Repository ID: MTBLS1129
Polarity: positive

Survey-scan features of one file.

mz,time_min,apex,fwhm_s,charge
147.103,10.58,3.9e4,2,-
669.418,10.58,2.9e4,2,1
106.059,10.58,2.7e4,1,-
361.235,10.58,2.6e4,3,-
359.239,10.58,1.9e4,3,-
236.070,10.58,1.5e4,4,-
121.966,10.58,1.3e4,2,-
301.074,10.58,8.3e3,3,-
447.902,10.58,7.9e3,3,-
425.214,10.58,7.2e3,2,-
123.964,10.58,6.8e3,2,-
421.207,10.58,5.6e3,2,-
165.114,10.59,3.3e4,2,-
125.084,10.59,2.8e4,145,-
217.104,10.59,1.9e4,4,-
148.087,10.59,1.4e4,3,-
713.442,10.59,1.3e4,2,1
189.114,10.59,9.7e3,3,-
532.382,10.59,8.8e3,5,-
218.148,10.59,8.7e3,3,-
177.113,10.59,6.3e3,6,-
162.102,10.59,5.9e3,19,-
463.219,10.59,5.5e3,2,-
261.130,10.59,5.7e4,2,-
305.157,10.59,5.4e4,2,-
163.098,10.59,1.3e4,8,-
110.071,10.59,1.3e4,4,-
327.201,10.59,7.0e3,5,-
213.112,10.59,6.7e3,4,-
836.605,10.60,4.4e4,2,1
723.493,10.60,4.3e4,2,-
794.592,10.60,4.2e4,2,-
828.550,10.60,3.4e4,2,-
832.580,10.60,2.2e4,2,-
818.597,10.60,1.7e4,2,-
309.088,10.60,1.6e4,2,-
820.611,10.60,1.3e4,2,-
344.300,10.60,1.2e4,2,-
846.629,10.60,1.0e4,2,-
806.568,10.60,6.5e4,2,1
844.532,10.60,6.4e4,2,1
344.874,10.60,5.7e4,1,-
786.882,10.60,5.4e4,1,-
779.557,10.60,4.9e4,1,2
232.927,10.60,4.8e4,1,-
761.082,10.60,4.7e4,1,-
792.566,10.60,4.6e4,1,2
198.940,10.60,4.4e4,1,-
474.833,10.60,3.9e4,1,-
754.543,10.60,2.9e4,2,1
494.808,10.60,2.4e4,2,-
870.548,10.60,2.1e4,2,-
257.939,10.60,1.9e4,2,-
822.627,10.60,1.8e4,2,-
788.897,10.60,1.6e4,1,-
362.885,10.60,1.5e4,1,-
218.911,10.60,1.4e4,1,-
216.950,10.60,1.4e4,2,-
223.990,10.60,1.4e4,5,-
805.570,10.60,1.3e4,1,-
786.068,10.60,1.2e4,2,-
319.190,10.60,9.7e3,2,-
777.552,10.60,9.6e3,2,-
417.785,10.60,7.6e3,3,-
526.291,10.60,6.1e3,2,-
738.526,10.60,6.1e3,2,-
295.166,10.60,5.5e3,4,-
393.787,10.60,5.5e3,2,-
464.749,10.61,5.0e4,2,2
720.587,10.61,5.0e4,2,1
603.534,10.61,4.5e4,2,1
321.210,10.61,4.4e4,2,-
372.270,10.61,4.1e4,2,2
184.073,10.61,4.0e4,2,-
731.600,10.61,4.0e4,2,-
391.781,10.61,3.9e4,2,2
371.264,10.61,3.9e4,2,2
392.778,10.61,3.7e4,2,-
745.594,10.61,3.5e4,2,-
362.237,10.61,3.2e4,2,1
386.762,10.61,3.2e4,2,2
815.688,10.61,3.2e4,2,1
426.317,10.61,3.1e4,2,2
702.539,10.61,3.0e4,2,-
718.574,10.61,2.9e4,2,1
700.525,10.61,2.7e4,2,1
395.757,10.61,2.7e4,2,2
797.622,10.61,2.4e4,1,-
838.625,10.61,2.2e4,2,1
732.594,10.61,2.2e4,2,-
605.550,10.61,2.1e4,3,1
425.786,10.61,2.1e4,2,-
477.755,10.61,2.0e4,2,-
750.531,10.61,2.0e4,2,1
405.789,10.61,2.0e4,2,-
339.221,10.61,1.9e4,2,-
408.772,10.61,1.9e4,2,2
736.586,10.61,1.7e4,2,-
404.787,10.61,1.6e4,2,2
830.560,10.61,1.5e4,2,-
406.791,10.61,1.4e4,2,-
403.755,10.61,1.4e4,3,2
717.593,10.61,1.4e4,2,-
502.290,10.61,1.3e4,2,1
478.761,10.61,1.3e4,2,-
461.806,10.61,1.3e4,1,-
414.794,10.61,1.3e4,2,-
490.806,10.61,1.2e4,1,-
778.552,10.61,1.2e4,2,-
331.843,10.61,1.2e4,2,-
473.735,10.61,1.1e4,2,-
860.614,10.61,1.1e4,2,-
369.741,10.61,1.0e4,2,-
370.748,10.61,1.0e4,2,-
781.063,10.61,9.7e3,1,-
601.513,10.61,9.7e3,3,-
383.761,10.61,9.6e3,2,-
456.759,10.61,9.4e3,2,2
425.312,10.61,9.3e3,2,-
398.760,10.61,8.4e3,1,-
364.260,10.61,8.1e3,1,-
361.273,10.61,8.0e3,2,-
716.518,10.61,7.6e3,2,-
840.651,10.61,7.3e3,2,-
802.677,10.61,7.2e3,2,-
424.781,10.61,7.1e3,2,-
530.326,10.61,7.0e3,2,-
431.801,10.61,6.5e3,2,-
486.744,10.61,6.5e3,2,-
98.961,10.61,6.1e4,3,-
407.756,10.61,3.4e4,2,2
577.516,10.61,2.8e4,3,1
627.532,10.61,2.6e4,3,1
100.957,10.61,2.6e4,3,-
143.980,10.61,1.8e4,2,-
421.773,10.61,1.2e4,2,-
420.769,10.61,1.1e4,2,-
771.613,10.61,8.9e3,2,-
246.861,10.61,8.6e3,2,-
548.404,10.61,8.6e3,2,-
629.552,10.61,8.5e3,3,-
173.928,10.61,8.0e3,9,-
463.264,10.61,7.8e3,1,2
575.506,10.61,7.0e3,2,-
384.765,10.61,6.8e3,3,-
485.742,10.61,6.7e3,2,-
433.808,10.61,5.4e3,2,-
165.987,10.62,4.2e4,4,-
247.891,10.62,3.4e4,2,-
287.888,10.62,3.1e4,2,-
347.817,10.62,1.8e4,8,-
242.913,10.62,1.6e4,4,-
167.986,10.62,1.2e4,3,-
299.889,10.62,1.1e4,4,-
481.235,10.62,8.5e3,3,-
378.209,10.62,8.1e3,2,-
378.747,10.62,7.3e3,3,-
599.501,10.62,7.1e3,3,-
380.266,10.62,6.3e3,3,-
135.991,10.62,6.1e3,3,-
404.252,10.62,5.7e3,4,-
163.991,10.62,3.6e4,2,-
124.957,10.62,2.0e4,4,-
138.994,10.62,1.8e4,4,-
421.264,10.62,6.3e3,2,-
369.351,10.63,2.5e4,4,-
943.406,10.63,1.3e4,1,-
953.433,10.63,1.2e4,1,-
303.883,10.63,1.2e4,6,-
108.961,10.63,7.7e3,5,-
241.884,10.63,3.9e4,3,-
174.954,10.63,3.3e4,3,-
90.508,10.63,3.2e4,5,-
225.911,10.63,2.4e4,3,1
115.963,10.63,2.0e4,2,-
258.887,10.63,1.7e4,26,-
133.927,10.63,1.7e4,3,-
945.399,10.63,1.2e4,1,-
99.513,10.63,1.1e4,6,-
197.915,10.63,8.8e3,3,-
238.943,10.63,8.5e3,3,-
176.953,10.63,8.0e3,2,-
237.862,10.63,6.8e3,2,-
971.420,10.63,6.0e3,2,-
296.860,10.63,5.6e3,3,-
124.087,10.64,6.4e4,6,-
131.930,10.64,4.1e4,3,-
111.983,10.64,2.4e4,10,-
91.505,10.64,1.2e4,5,-
186.956,10.64,1.1e4,7,-
254.912,10.64,9.0e3,3,-
117.959,10.64,6.5e3,6,-
277.860,10.64,6.4e3,4,-
201.974,10.64,6.1e3,3,-
266.939,10.64,6.0e3,2,-
184.985,10.64,5.2e3,8,-
142.976,10.64,4.1e4,10,-
184.002,10.64,1.7e4,12,-
68.994,10.64,1.5e4,8,-
126.971,10.64,1.3e4,3,-
127.966,10.64,8.4e3,6,-
231.904,10.64,7.6e3,2,-
279.096,10.64,6.5e3,3,-
245.914,10.64,5.3e3,4,-
156.985,10.65,8.7e3,4,-
127.968,10.65,8.1e3,4,-
149.082,10.65,7.5e3,6,-
90.009,10.65,6.0e3,3,-
89.508,10.66,5.9e4,10,-
169.977,10.66,4.2e4,22,-
81.521,10.66,3.1e4,9,-
125.082,10.66,1.3e4,6,-
136.463,10.66,6.2e3,8,-
154.005,10.66,5.7e3,14,-
98.513,10.66,1.2e4,17,-
278.891,10.66,1.2e4,5,-
115.965,10.67,1.5e4,5,-
276.895,10.67,1.2e4,15,-
112.956,10.67,2.5e4,13,-
123.040,10.67,1.7e4,16,-
118.065,10.67,1.3e4,11,-
149.956,10.67,7.7e3,8,-
61.008,10.68,1.0e4,9,-
82.014,10.68,7.6e3,16,-
56.966,10.68,5.3e3,14,-
392.814,10.68,1.3e4,7,-
176.971,10.68,8.6e3,17,-
156.040,10.68,7.7e3,9,2
260.925,10.69,2.4e4,12,-
219.899,10.70,3.1e4,10,-
208.942,10.70,2.8e4,5,-
151.035,10.70,6.9e3,45,-
297.875,10.70,8.8e3,10,1
237.910,10.71,6.7e3,3,-
244.946,10.71,6.1e3,11,-
167.013,10.72,2.6e4,18,-
131.969,10.73,9.3e3,7,-
208.944,10.74,2.9e4,13,-
148.977,10.74,6.5e3,19,-
237.907,10.74,6.1e3,4,-
171.992,10.76,1.7e4,22,-
302.928,10.80,7.8e3,20,-
115.977,10.83,5.6e3,11,-
247.891,10.83,5.9e3,11,-
218.974,10.84,1.3e4,14,-
279.092,10.84,7.2e3,17,-
260.922,10.86,8.7e3,3,-
114.074,10.91,1.4e4,23,-
318.898,10.91,9.8e3,25,1
276.895,10.91,1.0e4,15,-
259.892,10.92,9.2e3,12,-
234.946,10.92,7.3e3,21,-
155.990,10.92,5.4e3,8,-
334.871,10.94,6.6e3,24,-
145.956,10.99,5.3e3,32,-
287.889,11.00,2.1e4,26,-
279.095,11.00,5.3e4,1,1
241.980,11.00,3.3e4,2,-
88.952,11.00,2.6e4,2,-
316.051,11.00,2.4e4,2,1
198.940,11.00,1.6e4,2,-
77.038,11.00,1.1e4,1,-
131.085,11.00,9.6e3,1,-
100.111,11.00,6.7e3,3,-
368.844,11.00,6.0e3,2,-
182.985,11.01,4.8e4,27,-
200.996,11.01,1.3e4,34,-
323.878,11.01,5.9e3,35,-
142.965,11.01,1.3e4,2,-
248.900,11.03,5.9e3,3,-
142.972,11.07,1.3e4,3,-
276.899,11.08,8.5e3,8,-
248.904,11.09,5.4e3,2,-
218.977,11.10,7.9e3,2,-
236.073,11.11,2.3e4,2,-
142.965,11.12,1.2e4,3,-
248.900,11.12,5.6e3,8,-
234.949,11.12,5.4e3,3,-
142.972,11.15,1.2e4,2,-
305.899,11.15,5.6e3,32,-
230.893,11.20,1.4e4,3,-
276.899,11.25,5.7e3,4,-
218.974,11.35,5.5e3,8,-
273.951,11.40,1.3e4,38,-
236.070,11.41,3.5e4,19,-
273.955,11.46,1.2e4,5,-
279.095,11.50,5.1e4,1,-
316.054,11.50,4.1e4,1,-
88.952,11.50,2.5e4,1,-
198.940,11.50,1.7e4,2,-
188.920,11.50,1.3e4,1,-
100.112,11.50,1.2e4,1,-
231.908,11.50,7.9e3,8,-
236.073,11.51,4.0e4,10,-
158.028,11.51,2.8e4,60,-
255.942,11.52,1.0e4,9,-
273.955,11.58,1.3e4,5,-
236.070,11.60,3.7e4,2,-
273.951,11.65,1.3e4,3,-
236.073,11.74,3.9e4,13,-
255.945,11.82,8.5e3,5,-
255.942,11.84,8.4e3,2,-
232.930,11.89,5.3e3,3,-
273.955,11.92,1.3e4,16,-
236.942,11.95,5.3e3,2,-
